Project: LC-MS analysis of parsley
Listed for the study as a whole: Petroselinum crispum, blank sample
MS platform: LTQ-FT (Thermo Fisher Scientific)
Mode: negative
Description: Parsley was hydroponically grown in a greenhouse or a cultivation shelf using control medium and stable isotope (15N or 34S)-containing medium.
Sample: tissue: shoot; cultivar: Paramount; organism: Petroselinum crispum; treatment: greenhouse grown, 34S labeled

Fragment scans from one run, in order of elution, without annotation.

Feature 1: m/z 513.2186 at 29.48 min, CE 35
- 189.1275|4
- 291.1860|5
- 341.1365|22
- 351.0582|19
- 395.1520|8
- 467.2680|100

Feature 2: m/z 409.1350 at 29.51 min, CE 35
- 156.9606|5
- 161.0215|4
- 174.9219|7
- 178.9650|4
- 233.0362|11
- 347.1129|6
- 349.2546|17
- 361.1654|4
- 363.0891|100
- 391.2762|26

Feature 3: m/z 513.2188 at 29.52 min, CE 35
- 290.9875|3
- 341.1352|16
- 351.0651|16
- 395.2962|9
- 467.3113|100

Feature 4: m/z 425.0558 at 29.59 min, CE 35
- 181.0955|7
- 199.1250|4
- 200.0419|6
- 200.9929|93
- 217.1024|36
- 244.8462|16
- 261.0443|6
- 262.1402|8
- 263.0469|100
- 343.0717|13

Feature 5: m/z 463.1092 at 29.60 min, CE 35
- 150.0188|4
- 167.0245|8
- 167.9977|22
- 169.0631|7
- 179.0804|6
- 269.1677|6
- 283.2135|8
- 287.1335|10
- 301.1015|7
- 313.0771|7
- 331.1109|100
- 343.2011|3
- 419.1821|7
- 445.2619|59

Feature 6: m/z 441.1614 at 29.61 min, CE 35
- 161.0103|5
- 279.2201|18
- 308.9667|6
- 381.3777|3
- 395.2286|100
- 397.1727|14
- 423.2046|3

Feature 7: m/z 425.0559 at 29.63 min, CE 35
- 181.0674|4
- 199.0081|6
- 200.1874|8
- 200.9488|89
- 216.9774|35
- 244.7766|15
- 261.1171|5
- 262.1414|7
- 263.0055|100
- 343.1404|13
- 379.2774|3

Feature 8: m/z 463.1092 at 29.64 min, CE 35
- 149.9980|3
- 167.0116|9
- 168.0370|25
- 169.0421|6
- 179.1229|5
- 269.1426|6
- 283.1579|5
- 287.1633|12
- 300.9838|8
- 313.1975|7
- 331.1452|100
- 343.1249|5
- 419.3007|6
- 445.1620|54

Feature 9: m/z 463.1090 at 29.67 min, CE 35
- 166.9213|8
- 167.9571|23
- 169.0634|6
- 179.0019|5
- 223.0731|3
- 269.1274|4
- 283.0818|6
- 287.1197|12
- 301.1172|7
- 313.0841|10
- 331.1172|100
- 343.0269|5
- 419.2737|5
- 445.1117|55

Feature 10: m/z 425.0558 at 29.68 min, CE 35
- 181.0851|5
- 198.9977|4
- 199.9476|3
- 200.9755|100
- 216.9464|37
- 245.0307|15
- 261.0367|5
- 262.1709|6
- 262.9987|100
- 343.2145|12
- 379.2856|3

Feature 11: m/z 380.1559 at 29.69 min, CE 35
- 146.0344|55
- 218.0934|5
- 263.0848|3
- 290.2101|15
- 308.1245|64
- 362.1865|100

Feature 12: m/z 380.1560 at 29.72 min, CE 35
- 146.1132|55
- 218.2238|5
- 290.1999|12
- 308.1584|73
- 362.1551|100

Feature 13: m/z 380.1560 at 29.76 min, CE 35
- 146.0758|53
- 218.1992|4
- 263.1504|3
- 290.2553|11
- 308.1964|64
- 362.2000|100

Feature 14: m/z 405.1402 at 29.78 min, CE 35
- 178.8580|5
- 182.9503|6
- 221.0938|8
- 243.0965|17
- 345.1557|18
- 359.1534|100
- 361.0695|4
- 386.9317|7

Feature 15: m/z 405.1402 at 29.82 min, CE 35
- 160.9769|6
- 178.9399|6
- 183.1056|8
- 221.0077|5
- 224.8844|3
- 243.1363|25
- 345.1410|20
- 359.0798|100

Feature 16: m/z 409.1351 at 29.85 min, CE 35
- 128.9888|3
- 156.9563|10
- 160.9779|11
- 175.0480|17
- 233.0696|25
- 241.1311|5
- 291.1469|6
- 335.1495|3
- 347.1993|19
- 349.2007|32
- 361.2001|34
- 363.1693|100
- 373.3177|4
- 391.1813|50

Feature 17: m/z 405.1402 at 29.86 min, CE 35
- 160.9216|6
- 178.8516|4
- 183.0840|4
- 243.2659|19
- 345.1362|27
- 359.1784|100
- 387.2552|6

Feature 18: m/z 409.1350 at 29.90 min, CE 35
- 157.0389|9
- 161.0633|13
- 175.0394|24
- 233.0883|24
- 241.2305|5
- 291.0958|5
- 335.0971|3
- 347.2084|13
- 349.2420|36
- 361.2121|50
- 362.1101|14
- 363.2461|100
- 391.1933|63

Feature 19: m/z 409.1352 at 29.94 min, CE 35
- 156.8993|11
- 161.0635|26
- 175.0351|20
- 233.1112|27
- 241.0861|21
- 305.2402|5
- 345.3102|5
- 347.0457|13
- 349.1289|44
- 361.1577|100
- 362.2102|31
- 363.2370|88
- 373.1372|9
- 391.2477|72

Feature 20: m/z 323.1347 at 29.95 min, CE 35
- 100.9435|16
- 112.9644|35
- 118.9609|39
- 125.0156|12
- 130.9422|11
- 142.9948|100
- 147.0823|7
- 161.0704|61
- 171.0014|15
- 172.9787|13
- 179.0158|38
- 279.1761|7
- 305.2288|37
- 307.1738|31

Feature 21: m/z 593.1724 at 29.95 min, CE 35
- 225.9666|4
- 248.9074|9
- 299.0236|15
- 413.0514|100
- 427.3074|12
- 431.1924|47
- 477.2197|4
- 495.2803|11
- 515.2148|4
- 547.1537|16
- 548.3474|5
- 549.3135|11
- 557.3209|5
- 575.3745|37

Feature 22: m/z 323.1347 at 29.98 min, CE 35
- 100.8673|21
- 113.0188|33
- 118.9820|48
- 125.0389|15
- 130.9333|20
- 142.9305|100
- 145.0291|8
- 160.9645|77
- 171.0685|29
- 172.9853|20
- 178.9449|41
- 182.9627|19
- 305.1127|63
- 307.0693|54

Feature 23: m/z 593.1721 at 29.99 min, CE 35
- 299.3331|9
- 329.2426|8
- 341.1820|8
- 350.9956|7
- 353.1165|7
- 413.1567|100
- 429.5092|7
- 431.1674|15
- 518.7366|6
- 533.2118|16
- 547.1496|36
- 549.0024|16
- 551.4844|7
- 575.2549|63

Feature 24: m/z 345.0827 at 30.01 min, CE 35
- 299.0519|100
- 300.1930|6

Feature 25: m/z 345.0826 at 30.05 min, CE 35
- 137.0451|3
- 183.0251|3
- 299.0605|100
- 300.2056|5

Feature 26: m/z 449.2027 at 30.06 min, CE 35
- 142.9704|14
- 161.0365|14
- 179.0278|37
- 317.1672|26
- 341.2543|4
- 351.0264|10
- 361.2076|100
- 364.2733|4
- 385.2527|5
- 403.2639|33
- 404.9024|7
- 431.2178|33
- 440.1644|5

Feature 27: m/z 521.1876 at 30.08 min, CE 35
- 157.1400|7
- 173.1016|24
- 175.0653|24
- 192.9878|27
- 215.0846|8
- 235.0469|25
- 335.0132|10
- 337.2084|20
- 403.1584|15
- 433.1982|11
- 461.2031|30
- 475.1142|26
- 477.0165|9
- 503.2795|100

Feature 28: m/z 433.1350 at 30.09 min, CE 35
- 139.0381|14
- 160.9256|22
- 223.1151|4
- 301.1746|100

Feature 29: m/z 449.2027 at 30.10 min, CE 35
- 131.1194|14
- 143.0567|45
- 149.0539|13
- 160.8476|31
- 178.9747|91
- 293.1744|14
- 317.1348|100
- 351.2619|25
- 361.1266|60
- 384.8907|7
- 391.3734|12
- 403.1354|39
- 405.3652|45
- 431.0835|54

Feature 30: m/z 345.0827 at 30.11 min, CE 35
- 137.0752|5
- 183.0891|5
- 299.0828|100
- 300.2198|4

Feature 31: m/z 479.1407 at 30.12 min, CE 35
- 235.1726|35
- 299.3195|23
- 351.1268|21
- 363.1519|80
- 395.1139|22
- 397.1810|85
- 412.9751|25
- 417.3520|68
- 425.2785|20
- 433.0694|100
- 435.2520|27
- 443.0989|17
- 445.1666|25
- 461.0512|79

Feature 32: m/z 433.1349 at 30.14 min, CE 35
- 138.9556|16
- 160.9210|25
- 223.0763|3
- 301.0893|100
- 387.2660|3

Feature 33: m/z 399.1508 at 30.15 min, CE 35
- 353.1682|100

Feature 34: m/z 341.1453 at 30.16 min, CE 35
- 134.9809|32
- 161.0476|4
- 179.1260|49
- 295.2056|100
- 323.0907|4

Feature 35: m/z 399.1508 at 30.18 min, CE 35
- 353.2214|100

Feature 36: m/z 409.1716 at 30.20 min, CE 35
- 241.0420|6
- 345.1876|3
- 361.2940|49
- 363.1558|100
- 365.0524|6
- 391.1442|7

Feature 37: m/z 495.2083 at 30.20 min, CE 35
- 143.1205|19
- 149.0329|100
- 160.8645|28
- 191.1424|57
- 221.1521|19
- 250.7988|67
- 275.0228|12
- 293.2490|35
- 311.0340|45
- 333.2289|15
- 363.2189|36
- 449.2160|33
- 476.2889|13
- 477.1425|22

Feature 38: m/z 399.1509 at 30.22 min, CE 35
- 353.1977|100

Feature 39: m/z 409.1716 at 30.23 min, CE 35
- 361.2657|38
- 363.2609|100
- 365.0582|6
- 391.2093|7

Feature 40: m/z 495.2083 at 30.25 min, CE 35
- 142.9373|13
- 148.9631|100
- 160.8373|13
- 190.9891|73
- 220.7482|50
- 232.9359|25
- 251.0660|33
- 275.1582|12
- 293.2080|62
- 311.0491|47
- 363.1512|52
- 379.2009|14
- 449.2784|29
- 477.1894|36

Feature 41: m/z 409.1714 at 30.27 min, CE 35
- 361.2088|33
- 363.1542|100
- 365.1931|4
- 391.1750|5

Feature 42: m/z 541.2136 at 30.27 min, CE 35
- 328.2042|3
- 361.2541|8
- 379.1818|24
- 479.2723|4
- 495.2886|100
- 523.2283|8

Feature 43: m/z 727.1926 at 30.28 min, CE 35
- 303.0270|3
- 321.0614|6
- 387.0589|7
- 404.9932|5
- 623.0961|16
- 667.1141|3
- 709.1083|100

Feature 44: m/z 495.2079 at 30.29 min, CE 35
- 142.9527|14
- 149.0632|87
- 160.8732|16
- 190.9615|85
- 220.0910|19
- 220.8642|61
- 250.9851|34
- 292.9933|100
- 311.1880|41
- 333.1442|21
- 337.1215|16
- 363.3148|73
- 449.3372|46
- 477.2251|74

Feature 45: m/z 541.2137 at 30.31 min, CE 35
- 341.0564|15
- 361.2388|23
- 365.3033|11
- 378.1435|10
- 379.2163|44
- 383.1275|7
- 441.4517|8
- 451.0275|8
- 453.0982|9
- 461.3364|6
- 495.3045|100
- 497.1954|19
- 523.2996|33
- 524.2825|5

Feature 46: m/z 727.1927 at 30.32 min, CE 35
- 303.1113|5
- 321.1976|5
- 387.0731|7
- 405.0750|6
- 623.1448|12
- 709.0577|100

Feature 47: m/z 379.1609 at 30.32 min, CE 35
- 161.1294|3
- 199.0710|9
- 217.1769|16
- 333.1328|100
- 335.2713|6
- 361.2611|29

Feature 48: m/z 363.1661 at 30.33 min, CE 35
- 113.0046|26
- 118.9771|28
- 131.0984|7
- 142.9733|35
- 148.9156|8
- 161.0082|30
- 179.0213|100
- 183.0749|8
- 201.0388|36
- 296.9469|6
- 317.3508|6
- 319.1856|14
- 327.3206|11
- 345.1230|23

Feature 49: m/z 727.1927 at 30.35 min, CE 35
- 321.0911|5
- 386.9719|10
- 405.0834|7
- 623.2535|11
- 709.1951|100

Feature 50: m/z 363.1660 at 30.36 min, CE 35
- 113.0132|22
- 119.0887|12
- 130.9405|11
- 139.0963|4
- 143.0017|13
- 149.0927|4
- 161.0069|59
- 179.0200|100
- 201.0988|21
- 273.0593|4
- 286.8380|3
- 317.3223|3
- 319.3906|9
- 345.0725|3

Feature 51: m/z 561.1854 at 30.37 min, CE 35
- 351.1182|3
- 367.1471|11
- 463.2325|4
- 507.2142|6
- 525.1076|17
- 543.1852|100

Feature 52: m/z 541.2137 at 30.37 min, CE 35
- 199.2248|18
- 341.1956|7
- 361.2874|47
- 379.2601|78
- 406.9970|6
- 425.3018|7
- 465.2597|7
- 491.2284|6
- 493.0143|6
- 495.3033|100
- 497.1674|7
- 505.2834|12
- 523.3387|25
- 531.8005|7

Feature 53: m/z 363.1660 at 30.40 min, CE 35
- 112.9893|25
- 118.9466|24
- 130.8725|15
- 142.9685|13
- 148.8795|14
- 161.0448|57
- 178.9667|100
- 183.0491|18
- 201.0959|49
- 301.0880|4
- 319.0706|13
- 320.3195|5
- 344.1331|4
- 345.1714|10

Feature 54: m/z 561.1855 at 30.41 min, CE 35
- 367.2713|11
- 463.2412|5
- 507.2920|7
- 525.2278|15
- 543.2393|100

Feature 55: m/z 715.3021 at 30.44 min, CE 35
- 325.1425|20
- 351.3834|27
- 472.4208|19
- 567.6240|26
- 601.4413|15
- 603.5364|28
- 635.4225|19
- 647.4947|16
- 661.1567|49
- 670.9078|25
- 671.5356|38
- 681.4203|20
- 691.5872|16
- 697.2164|100

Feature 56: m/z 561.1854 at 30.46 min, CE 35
- 351.0846|3
- 367.2268|10
- 463.2039|6
- 507.1721|7
- 525.2249|13
- 543.2298|100

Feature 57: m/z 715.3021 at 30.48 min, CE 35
- 465.2747|13
- 499.0466|12
- 526.3815|16
- 591.3311|18
- 594.2656|17
- 597.1968|19
- 635.1818|13
- 637.1165|19
- 647.2240|14
- 655.3467|12
- 671.2080|25
- 679.2274|42
- 681.0364|20
- 697.2422|100

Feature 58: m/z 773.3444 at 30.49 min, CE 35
- 309.0625|13
- 430.8161|15
- 608.3569|11
- 609.1722|12
- 675.1966|28
- 687.3243|16
- 719.2115|19
- 720.2291|12
- 721.1652|17
- 729.2409|36
- 737.1794|56
- 738.9858|13
- 755.1795|100
- 756.0756|23

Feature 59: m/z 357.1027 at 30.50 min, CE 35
- 112.8584|3
- 161.0200|10
- 177.0219|11
- 195.1350|8
- 233.1640|23
- 249.1050|33
- 269.0797|100
- 339.2867|18

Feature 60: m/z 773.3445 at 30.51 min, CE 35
- 309.2061|37
- 341.2050|22
- 345.1699|14
- 431.2315|31
- 574.5328|17
- 643.3820|18
- 644.1565|21
- 718.9019|26
- 721.3083|14
- 729.3471|66
- 737.2425|52
- 738.2435|25
- 739.3048|27
- 755.3792|100

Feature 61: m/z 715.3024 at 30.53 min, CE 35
- 417.1309|11
- 417.8314|12
- 594.2344|35
- 629.2748|22
- 635.4279|18
- 643.3339|11
- 647.2580|12
- 650.9750|14
- 652.7957|13
- 661.2724|14
- 670.9688|26
- 679.1547|37
- 683.0663|16
- 696.9056|100

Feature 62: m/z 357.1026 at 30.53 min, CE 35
- 161.0373|8
- 177.0852|7
- 195.1409|9
- 233.0360|26
- 249.1725|28
- 269.0786|100
- 339.1939|24

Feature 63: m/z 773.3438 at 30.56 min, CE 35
- 309.2376|40
- 341.1866|27
- 345.1746|16
- 431.2527|83
- 581.2440|20
- 611.1688|14
- 643.1689|14
- 662.4787|14
- 675.3408|15
- 729.1379|16
- 738.4948|16
- 739.3225|18
- 755.1588|100
- 755.9042|17

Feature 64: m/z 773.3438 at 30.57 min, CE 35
- 410.1281|30
- 432.3240|9
- 627.0786|24
- 639.7979|8
- 644.9810|24
- 660.4661|9
- 676.2466|24
- 685.7673|14
- 694.3126|10
- 704.1824|18
- 720.2679|39
- 730.1639|14
- 738.2321|28
- 756.2510|100

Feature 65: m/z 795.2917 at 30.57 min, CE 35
- 431.2133|100
- 485.1260|4
- 759.3154|3
- 776.3782|3

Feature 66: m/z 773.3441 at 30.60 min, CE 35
- 248.9228|11
- 310.1297|12
- 410.0582|25
- 431.2320|20
- 522.2931|17
- 573.2061|16
- 609.2574|37
- 611.1544|16
- 645.2233|33
- 669.1271|16
- 720.0638|42
- 738.2814|50
- 756.1245|100
- 757.0249|11

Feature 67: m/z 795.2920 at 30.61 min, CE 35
- 431.1262|100
- 485.1923|3
- 751.1736|7
- 776.9593|7

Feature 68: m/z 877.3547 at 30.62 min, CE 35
- 381.0078|19
- 550.6200|21
- 567.1605|28
- 746.5368|100
- 833.4934|21
- 834.5480|44
- 847.1426|45
- 859.7334|63

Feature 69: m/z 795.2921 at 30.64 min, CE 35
- 363.2077|6
- 429.5211|3
- 431.1866|100
- 485.0473|4
- 775.6274|6

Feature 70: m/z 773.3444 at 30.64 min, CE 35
- 323.9244|8
- 342.1801|9
- 409.9946|30
- 431.2598|21
- 432.0439|13
- 464.3029|10
- 492.4575|8
- 522.1644|9
- 609.3233|17
- 645.1418|21
- 720.1476|54
- 730.1594|15
- 738.2191|100
- 756.2667|97

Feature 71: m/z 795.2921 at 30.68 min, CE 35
- 363.9464|71
- 413.3242|53
- 431.4911|44
- 432.2831|72
- 486.2160|91
- 492.0817|33
- 535.9672|37
- 550.3703|38
- 641.2261|57
- 654.0141|73
- 691.7497|44
- 710.2336|93
- 716.1908|37
- 750.5687|100

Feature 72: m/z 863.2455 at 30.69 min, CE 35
- 431.1789|100

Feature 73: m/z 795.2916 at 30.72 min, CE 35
- 346.1055|23
- 364.0704|46
- 397.2729|24
- 432.2326|8
- 486.0646|100
- 487.0192|11
- 537.9339|11
- 544.1019|12
- 545.9594|35
- 654.0352|10
- 760.6143|18

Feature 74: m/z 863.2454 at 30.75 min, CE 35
- 431.1644|100

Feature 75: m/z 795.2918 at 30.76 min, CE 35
- 363.3646|55
- 364.2917|53
- 396.1591|75
- 414.4717|19
- 432.3754|100
- 487.0421|29
- 534.3476|24
- 545.0427|38
- 546.0206|50
- 548.0821|31
- 706.1725|26
- 715.1462|30
- 762.3293|49
- 778.1291|70

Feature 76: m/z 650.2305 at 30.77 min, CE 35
- 218.1600|17
- 431.1827|100

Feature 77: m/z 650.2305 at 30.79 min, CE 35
- 218.0993|16
- 431.1227|100

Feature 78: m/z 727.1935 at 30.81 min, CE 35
- 303.0668|3
- 321.0697|6
- 387.0712|7
- 405.1345|5
- 623.2034|13
- 709.1563|100

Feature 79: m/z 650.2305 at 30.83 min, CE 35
- 218.1148|16
- 431.1603|100

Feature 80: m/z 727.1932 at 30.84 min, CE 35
- 303.1053|4
- 321.1272|6
- 387.0464|8
- 405.0798|6
- 623.2363|13
- 709.1159|100

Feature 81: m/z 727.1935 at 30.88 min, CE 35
- 303.1550|5
- 321.1586|6
- 387.0585|7
- 404.9249|7
- 623.2641|14
- 709.1238|100

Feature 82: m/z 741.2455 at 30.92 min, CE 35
- 309.1107|100
- 431.2429|6
- 696.3185|10

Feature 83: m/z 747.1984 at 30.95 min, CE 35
- 315.1385|100

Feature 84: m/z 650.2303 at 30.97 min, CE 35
- 218.1813|18
- 219.0267|7
- 431.1803|62
- 432.1554|100
- 489.2415|4

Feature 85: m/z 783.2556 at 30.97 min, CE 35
- 291.1452|13
- 316.2307|9
- 351.1376|100
- 405.9607|10
- 489.3978|6
- 563.2031|56
- 564.0484|16
- 651.3735|6
- 678.3235|12
- 693.2615|8
- 719.4046|16
- 735.2343|8
- 737.7360|7
- 739.6759|9

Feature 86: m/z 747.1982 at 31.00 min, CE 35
- 315.0677|100

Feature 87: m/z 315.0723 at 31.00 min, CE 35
- 107.9864|7
- 108.9267|8
- 135.0923|4
- 151.0473|6
- 152.0126|37
- 152.9597|100
- 162.9804|9
- 165.0488|13
- 180.9883|3
- 195.0168|4
- 207.1207|5
- 225.0732|8

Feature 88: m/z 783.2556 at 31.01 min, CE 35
- 285.8616|6
- 290.9703|13
- 315.1451|22
- 350.1224|7
- 351.0997|100
- 431.2200|38
- 432.2570|12
- 481.5440|11
- 563.1592|75
- 563.7819|14
- 587.3366|6
- 735.4301|8
- 751.9987|6
- 765.1990|17

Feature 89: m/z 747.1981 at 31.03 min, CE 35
- 315.0667|100

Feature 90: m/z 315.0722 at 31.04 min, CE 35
- 108.0513|5
- 109.0836|8
- 135.0112|5
- 151.0083|5
- 151.9977|38
- 152.9882|100
- 162.9935|9
- 165.0305|16
- 195.0890|4
- 207.0244|3
- 225.1497|8

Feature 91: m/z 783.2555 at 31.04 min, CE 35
- 315.1227|4
- 330.1420|5
- 351.1318|100
- 431.1830|13
- 466.4676|5
- 476.2594|7
- 563.2399|44
- 564.2295|21
- 603.4210|5
- 679.0801|9
- 721.0117|12
- 739.3661|8
- 763.4456|6
- 764.4505|6
